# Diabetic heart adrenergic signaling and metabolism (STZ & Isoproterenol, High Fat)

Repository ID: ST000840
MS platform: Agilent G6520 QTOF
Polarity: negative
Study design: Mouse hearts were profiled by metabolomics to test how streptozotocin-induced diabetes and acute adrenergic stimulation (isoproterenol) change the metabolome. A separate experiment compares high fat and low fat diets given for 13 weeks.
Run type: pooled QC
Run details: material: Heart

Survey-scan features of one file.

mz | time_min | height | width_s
132.929 | 15.64 | 1.1e3 | 56
274.043 | 15.64 | 1.0e3 | 10
388.117 | 15.64 | 9.2e2 | 29
273.077 | 15.64 | 8.7e2 | 24
182.048 | 15.65 | 3.7e3 | 19
515.266 | 15.67 | 1.3e3 | 62
95.955 | 15.67 | 1.2e3 | 19
194.895 | 15.67 | 8.4e2 | 17
143.038 | 15.69 | 1.2e3 | 28
513.276 | 15.69 | 1.2e3 | 39
329.056 | 15.69 | 1.1e3 | 11
346.016 | 15.69 | 9.5e2 | 14
167.028 | 15.69 | 9.0e2 | 27
272.076 | 15.70 | 4.4e3 | 30
254.060 | 15.70 | 9.6e2 | 16
177.027 | 15.70 | 8.4e2 | 19
288.053 | 15.74 | 1.1e3 | 25
401.974 | 15.74 | 9.4e2 | 21
503.256 | 15.75 | 1.1e3 | 128
134.887 | 15.77 | 1.9e3 | 87
274.040 | 15.77 | 1.3e3 | 175
488.262 | 15.79 | 1.1e3 | 31
329.065 | 15.79 | 8.7e2 | 5
255.063 | 15.80 | 1.4e3 | 13
489.256 | 15.82 | 1.9e3 | 77
136.883 | 15.84 | 9.5e2 | 49
345.068 | 15.85 | 1.8e3 | 7
470.237 | 15.87 | 1.7e3 | 109
248.960 | 15.87 | 8.7e2 | 43
254.064 | 15.89 | 8.4e2 | 6
463.252 | 15.90 | 1.1e3 | 68
487.263 | 15.92 | 2.6e3 | 235
249.023 | 15.94 | 1.0e3 | 8
388.112 | 15.94 | 8.4e2 | 16
807.963 | 15.95 | 2.1e3 | 597
434.274 | 16.00 | 9.8e2 | 14
488.255 | 16.02 | 1.0e3 | 14
249.020 | 16.04 | 1.0e3 | 10
325.011 | 16.07 | 1.7e3 | 80
449.271 | 16.07 | 9.7e2 | 69
122.962 | 16.10 | 1.4e3 | 22
714.139 | 16.14 | 1.5e3 | 15
347.072 | 16.15 | 1.0e3 | 15
116.956 | 16.17 | 1.0e3 | 36
249.024 | 16.19 | 1.1e3 | 18
916.433 | 16.19 | 8.8e2 | 11
210.917 | 16.20 | 1.1e3 | 24
388.116 | 16.20 | 8.8e2 | 21
447.256 | 16.22 | 1.0e3 | 46
345.074 | 16.23 | 1.6e3 | 111
197.958 | 16.23 | 1.1e3 | 16
78.954 | 16.25 | 2.6e3 | 11
177.958 | 16.25 | 1.0e3 | 14
161.985 | 16.27 | 9.9e2 | 12
513.271 | 16.30 | 9.5e2 | 19
444.223 | 16.30 | 8.8e2 | 21
463.252 | 16.35 | 9.5e2 | 14
489.258 | 16.37 | 1.7e3 | 33
248.961 | 16.38 | 8.6e2 | 19
145.054 | 16.38 | 8.4e2 | 15
122.960 | 16.42 | 1.7e3 | 179
327.007 | 16.42 | 1.1e3 | 24
390.236 | 16.42 | 9.5e2 | 12
247.029 | 16.43 | 2.0e3 | 84
249.026 | 16.47 | 8.6e2 | 16
234.911 | 16.50 | 1.5e3 | 34
828.962 | 16.53 | 1.4e3 | 360
339.019 | 16.55 | 8.5e2 | 50
472.231 | 16.58 | 8.7e2 | 26
247.031 | 16.62 | 1.7e3 | 55
447.257 | 16.62 | 1.2e3 | 34
501.248 | 16.62 | 1.1e3 | 22
470.240 | 16.63 | 1.0e3 | 15
603.938 | 16.65 | 1.2e3 | 388
488.265 | 16.65 | 9.3e2 | 56
435.263 | 16.65 | 8.7e2 | 22
116.957 | 16.65 | 8.6e2 | 17
515.264 | 16.67 | 1.0e3 | 32
489.257 | 16.68 | 1.7e3 | 40
714.140 | 16.70 | 2.3e3 | 19
196.893 | 16.78 | 9.8e2 | 27
463.250 | 16.80 | 8.4e2 | 6
204.902 | 16.87 | 1.6e3 | 41
194.899 | 16.88 | 1.6e3 | 71
470.243 | 16.88 | 1.0e3 | 10
204.904 | 16.93 | 1.4e3 | 15
308.062 | 16.93 | 8.7e2 | 44
116.955 | 16.95 | 1.1e3 | 61
461.258 | 16.96 | 1.6e3 | 19
581.347 | 16.98 | 9.0e2 | 73
325.010 | 17.03 | 1.8e3 | 113
196.894 | 17.06 | 1.1e3 | 23
470.239 | 17.10 | 1.0e3 | 27
214.905 | 17.11 | 1.3e3 | 16
472.230 | 17.18 | 8.3e2 | 19
196.894 | 17.20 | 9.0e2 | 6
145.054 | 17.20 | 8.9e2 | 8
194.899 | 17.23 | 1.5e3 | 15
463.254 | 17.23 | 9.0e2 | 25
449.274 | 17.26 | 1.1e3 | 50
196.896 | 17.30 | 9.5e2 | 6
198.944 | 17.33 | 1.4e3 | 135
444.223 | 17.33 | 8.4e2 | 57
196.896 | 17.40 | 1.0e3 | 8
489.259 | 17.48 | 1.4e3 | 129
247.030 | 17.50 | 1.6e3 | 67
447.255 | 17.56 | 1.2e3 | 79
470.238 | 17.56 | 9.3e2 | 28
174.946 | 17.58 | 1.2e3 | 80
327.006 | 17.58 | 9.4e2 | 23
248.961 | 17.58 | 8.4e2 | 63
828.958 | 17.63 | 9.8e2 | 15
435.264 | 17.66 | 9.6e2 | 46
390.238 | 17.73 | 9.8e2 | 125
581.345 | 17.73 | 8.8e2 | 65
433.278 | 17.74 | 3.2e3 | 259
959.941 | 17.78 | 1.1e3 | 77
503.255 | 17.79 | 9.5e2 | 91
488.262 | 17.79 | 8.9e2 | 35
461.254 | 17.81 | 1.9e3 | 179
463.257 | 17.83 | 8.9e2 | 11
268.888 | 17.91 | 1.0e3 | 38
345.078 | 17.94 | 9.7e2 | 10
203.056 | 17.98 | 1.8e3 | 23
449.271 | 17.99 | 1.3e3 | 80
217.073 | 18.03 | 2.1e3 | 20
336.882 | 18.03 | 1.1e3 | 33
234.911 | 18.06 | 3.0e3 | 107
196.893 | 18.09 | 1.7e3 | 90
463.251 | 18.09 | 9.8e2 | 45
275.208 | 18.11 | 9.1e2 | 31
229.072 | 18.13 | 3.7e3 | 35
239.022 | 18.14 | 1.6e3 | 9
210.920 | 18.16 | 2.7e3 | 128
136.928 | 18.16 | 2.3e3 | 163
310.888 | 18.16 | 1.5e3 | 97
308.060 | 18.16 | 9.3e2 | 18
304.049 | 18.16 | 9.0e2 | 17
364.874 | 18.17 | 1.5e3 | 74
233.913 | 18.21 | 3.5e3 | 105
463.019 | 18.21 | 8.5e2 | 12
252.042 | 18.22 | 3.7e3 | 9
447.045 | 18.22 | 1.5e3 | 15
327.007 | 18.22 | 9.1e2 | 33
254.043 | 18.22 | 8.5e2 | 9
214.903 | 18.24 | 1.6e3 | 71
959.934 | 18.24 | 9.1e2 | 10
173.948 | 18.26 | 1.2e3 | 95
325.008 | 18.27 | 1.3e3 | 19
156.937 | 18.27 | 8.8e2 | 83
352.066 | 18.29 | 1.6e3 | 9
253.038 | 18.31 | 4.5e3 | 21
407.264 | 18.31 | 3.1e3 | 223
177.024 | 18.31 | 1.0e3 | 17
174.945 | 18.32 | 9.9e2 | 28
194.898 | 18.34 | 2.0e3 | 54
198.943 | 18.34 | 1.7e3 | 49
231.086 | 18.34 | 1.6e3 | 27
320.063 | 18.34 | 1.6e3 | 18
281.032 | 18.34 | 1.3e3 | 8
257.911 | 18.34 | 9.0e2 | 15
268.889 | 18.36 | 1.3e3 | 22
288.896 | 18.37 | 3.8e3 | 112
112.982 | 18.41 | 2.2e3 | 10
435.264 | 18.41 | 1.1e3 | 32
357.091 | 18.41 | 9.8e2 | 5
233.017 | 18.42 | 1.4e3 | 6
350.998 | 18.42 | 1.2e3 | 11
291.075 | 18.42 | 9.3e2 | 10
245.101 | 18.44 | 2.3e3 | 23
391.136 | 18.44 | 1.2e3 | 12
287.898 | 18.46 | 1.4e3 | 79
268.889 | 18.46 | 9.5e2 | 25
366.871 | 18.46 | 9.5e2 | 58
292.878 | 18.47 | 2.6e3 | 103
263.100 | 18.47 | 1.1e3 | 14
315.028 | 18.49 | 2.2e3 | 13
390.236 | 18.49 | 9.1e2 | 60
189.042 | 18.56 | 1.4e3 | 7
377.123 | 18.56 | 1.3e3 | 7
336.885 | 18.56 | 1.1e3 | 15
145.052 | 18.56 | 1.0e3 | 21
309.086 | 18.57 | 1.7e3 | 15
214.903 | 18.57 | 1.5e3 | 30
227.056 | 18.57 | 1.0e3 | 7
336.882 | 18.62 | 1.1e3 | 24
447.259 | 18.62 | 1.0e3 | 43
463.251 | 18.62 | 9.6e2 | 16
275.205 | 18.64 | 8.5e2 | 18
231.054 | 18.66 | 3.8e3 | 6
343.993 | 18.66 | 2.9e3 | 8
233.065 | 18.66 | 1.8e3 | 12
71.009 | 18.67 | 3.3e3 | 9
219.065 | 18.67 | 1.3e3 | 8
218.056 | 18.69 | 4.5e3 | 9
635.102 | 18.69 | 9.0e2 | 8
205.060 | 18.71 | 1.7e3 | 10
189.051 | 18.71 | 1.5e3 | 7
635.096 | 18.72 | 8.7e2 | 8
174.947 | 18.72 | 8.5e2 | 19
